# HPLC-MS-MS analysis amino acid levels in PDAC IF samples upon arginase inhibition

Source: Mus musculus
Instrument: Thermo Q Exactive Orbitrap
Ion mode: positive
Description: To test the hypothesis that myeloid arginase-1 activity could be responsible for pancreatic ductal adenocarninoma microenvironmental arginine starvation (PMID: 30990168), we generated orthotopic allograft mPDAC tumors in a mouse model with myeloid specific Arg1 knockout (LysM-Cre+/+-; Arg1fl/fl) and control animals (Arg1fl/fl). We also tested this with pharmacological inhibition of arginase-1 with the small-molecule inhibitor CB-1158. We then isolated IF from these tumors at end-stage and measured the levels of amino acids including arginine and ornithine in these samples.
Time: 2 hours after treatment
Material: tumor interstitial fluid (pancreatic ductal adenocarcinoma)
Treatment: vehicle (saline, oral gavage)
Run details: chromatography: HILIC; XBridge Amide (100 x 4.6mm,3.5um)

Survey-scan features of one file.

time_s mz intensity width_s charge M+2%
324 367.2713 4.6e4 9 - -
324 288.2895 3.8e4 10 - -
324 161.0182 3.8e4 10 - -
324 231.1812 3.7e4 15 - -
324 494.3598 3.1e4 9 - -
326 96.9217 2.5e5 31 - -
326 114.8926 1.7e5 25 - -
326 117.1133 1.2e5 25 - -
326 441.3312 1.2e5 16 1 -
326 121.9743 3.8e4 38 - -
326 268.2631 3.2e4 7 - -
327 244.1904 4.6e5 13 1 -
327 302.2433 3.7e5 10 1 -
327 357.2852 3.3e5 13 1 -
327 282.1462 1.0e5 12 - -
327 111.0551 9.0e4 25 - -
327 392.2783 8.1e4 10 - -
327 317.0991 6.6e4 25 - -
327 337.1965 4.5e4 16 - -
327 155.0869 4.4e4 18 - -
327 457.3136 4.0e4 6 - -
327 100.0392 4.0e4 52 - -
327 415.1137 3.9e4 12 - -
327 381.1512 3.7e4 23 - -
327 247.0090 3.6e4 10 - -
327 266.1513 3.2e4 19 - -
329 226.1798 1.6e5 13 - -
329 266.1724 7.7e4 12 - -
329 186.9878 7.7e4 12 - -
329 202.9618 6.5e4 12 - -
329 212.9711 3.9e4 10 - -
329 365.2767 3.1e4 9 - -
330 343.2948 7.1e5 12 1 -
330 298.0963 2.8e5 12 1 -
330 153.0899 1.4e5 19 - -
330 118.0660 9.3e4 21 - -
330 303.2386 8.0e4 12 - -
330 289.2231 4.6e4 10 - -
330 217.1656 3.7e4 12 - -
332 381.2506 1.0e5 12 1 -
332 301.1253 7.0e4 15 - -
333 401.3476 3.8e5 12 1 -
335 466.3285 6.8e5 12 1 5
335 464.3361 5.6e5 10 1 -
335 331.2043 6.4e4 12 - -
335 221.1695 5.0e4 16 - -
336 368.2787 6.5e5 9 1 -
336 131.0814 1.0e5 29 - -
336 490.3288 4.0e4 9 - -
336 86.0235 3.7e4 25 - -
336 124.9997 3.4e4 15 - -
338 302.1754 8.0e4 9 - -
338 245.0993 7.0e4 19 - -
338 304.2224 6.8e4 13 - -
338 157.1698 4.0e4 28 - -
339 464.3128 7.2e5 12 1 -
339 271.2740 2.0e5 10 1 -
339 184.0730 1.5e5 15 - -
339 462.3206 4.4e4 10 - -
339 125.0820 4.3e4 63 - -
339 212.1180 4.0e4 12 - -
341 452.3129 6.4e4 10 - -
341 261.0732 5.4e4 17 - -
342 344.2788 6.1e5 10 1 -
342 130.1589 4.2e5 6 - -
342 462.2973 2.5e5 10 1 -
342 250.0932 1.7e5 14 - -
342 491.2221 9.6e4 12 - -
342 423.2137 9.3e4 17 - -
342 302.3046 8.5e4 13 - -
342 476.2538 8.5e4 13 - -
342 444.3677 7.2e4 10 - -
342 356.2790 7.0e4 12 - -
342 366.2628 5.7e4 12 - -
342 317.2104 5.7e4 20 - -
342 228.1592 3.5e4 12 - -
342 493.2710 3.2e4 7 - -
342 468.3682 3.1e4 6 - -
344 491.2278 1.2e5 10 - -
344 279.6465 1.1e5 14 2 -
344 84.0573 9.7e4 52 - -
344 144.1745 6.9e4 12 - -
344 286.2121 6.6e4 11 - -
344 348.2736 4.8e4 23 - -
344 407.2397 4.1e4 15 - -
344 460.2786 3.8e4 6 - -
345 302.2143 3.8e5 9 1 -
345 124.0833 2.1e5 9 - -
345 460.2934 1.5e5 9 2 -
345 255.2191 6.5e4 13 - -
345 124.3341 4.6e4 9 - -
345 336.2244 3.6e4 17 - -
345 81.0471 3.2e4 29 - -
346 440.3363 4.0e5 10 1 -
346 342.2632 4.0e5 11 1 29
346 339.2403 2.3e5 7 - -
346 442.3522 1.9e5 9 1 -
346 288.1598 1.4e5 10 - -
346 491.3126 1.4e5 9 - -
346 495.9518 1.1e5 10 - -
346 492.7707 8.7e4 13 - -
346 491.3356 6.4e4 10 - -
346 496.7349 5.7e4 9 - -
346 272.1966 5.6e4 11 - -
346 436.2810 4.9e4 9 - -
346 405.2093 4.8e4 67 - -
346 104.1069 4.8e4 26 - -
346 470.7572 4.2e4 10 - -
346 60.0810 3.5e4 11 - -
346 83.0689 3.3e4 48 - -
346 112.0504 3.0e4 15 - -
346 433.3303 2.9e4 23 - -
348 298.1854 1.3e5 17 - -
348 323.2661 8.4e4 7 - -
348 438.3206 7.0e4 10 - -
348 267.6468 3.8e4 6 - -
349 416.3364 1.9e5 6 - -
349 83.0626 1.8e5 26 - -
349 240.2318 1.3e5 10 - -
349 456.3157 7.9e4 7 - -
349 429.2433 6.7e4 10 - -
349 300.9459 6.2e4 13 - -
349 316.9197 6.0e4 14 - -
349 490.2907 5.9e4 6 - -
349 315.2635 5.9e4 6 - -
349 410.2660 4.9e4 6 - -
349 368.2637 2.8e4 7 - -
351 285.2281 3.1e5 9 - -
351 388.2685 2.6e5 14 1 -
351 425.1695 2.5e5 6 - -
351 340.2474 2.4e5 9 1 -
351 319.1148 1.8e5 16 - -
351 335.2210 1.6e5 20 - -
351 492.2484 1.4e5 7 - -
351 182.1901 1.3e5 7 - -
351 414.3207 1.3e5 7 - -
351 450.1727 1.3e5 12 - -
351 409.1972 1.2e5 9 - -
351 337.1253 1.1e5 16 - -
351 214.1408 1.0e5 10 - -
351 265.1310 1.0e5 7 - -
351 477.2450 8.3e4 9 - -
351 372.2736 8.2e4 10 - -
351 362.2408 7.8e4 7 - -
351 337.2366 7.8e4 10 - -
351 370.2578 7.6e4 17 - -
351 368.1909 6.5e4 12 - -
351 220.9412 6.1e4 29 - -
351 274.2374 5.8e4 18 - -
351 161.9925 5.6e4 22 - -
351 316.1960 5.4e4 14 - -
351 324.1662 5.2e4 17 - -
351 290.2326 4.8e4 16 - -
351 230.1150 4.7e4 7 - -
351 433.2193 4.5e4 7 - -
351 412.2896 4.3e4 9 - -
351 284.9718 3.5e4 10 - -
351 319.2258 3.4e4 9 - -
351 61.0398 3.3e4 42 - -
351 118.8298 3.0e4 9 - -
351 417.1537 2.9e4 7 - -
351 83.0644 2.9e4 25 - -
352 328.2475 3.0e5 9 1 50
352 406.1467 1.8e5 10 - -
352 390.1726 1.5e5 10 - -
352 434.1801 1.2e5 7 - -
352 440.3133 1.0e5 6 - -
352 476.2755 8.6e4 7 - -
352 183.1126 7.9e4 12 - -
352 354.9852 6.4e4 7 - -
352 459.3507 5.8e4 9 - -
352 370.2692 4.8e4 7 - -
352 260.2217 4.3e4 15 - -
352 321.1511 4.2e4 6 - -
352 434.1988 4.0e4 9 - -
352 319.0086 3.7e4 6 - -
352 212.1642 3.6e4 13 - -
352 303.1407 3.6e4 12 - -
352 244.2268 3.2e4 12 - -
354 316.2475 4.9e5 7 1 -
354 303.1199 2.7e5 9 - -
354 259.1762 2.3e5 10 - -
354 234.9168 2.1e5 55 - -
354 346.1464 1.9e5 9 - -
354 282.1907 1.7e5 9 - -
354 382.2578 1.6e5 7 - -
354 362.1204 1.4e5 10 - -
354 231.1700 1.1e5 9 - -
354 412.3048 1.1e5 7 - -
354 382.2174 1.0e5 9 - -
354 276.1987 1.0e5 6 - -
354 452.2769 9.5e4 15 2 -
354 269.1258 7.7e4 9 - -
354 193.1625 6.4e4 13 - -
354 288.1777 5.3e4 12 - -
354 181.0194 5.2e4 9 - -
354 239.0790 4.1e4 23 - -
354 127.0500 3.9e4 9 - -
354 234.1850 3.6e4 6 - -
354 216.0274 3.5e4 51 - -
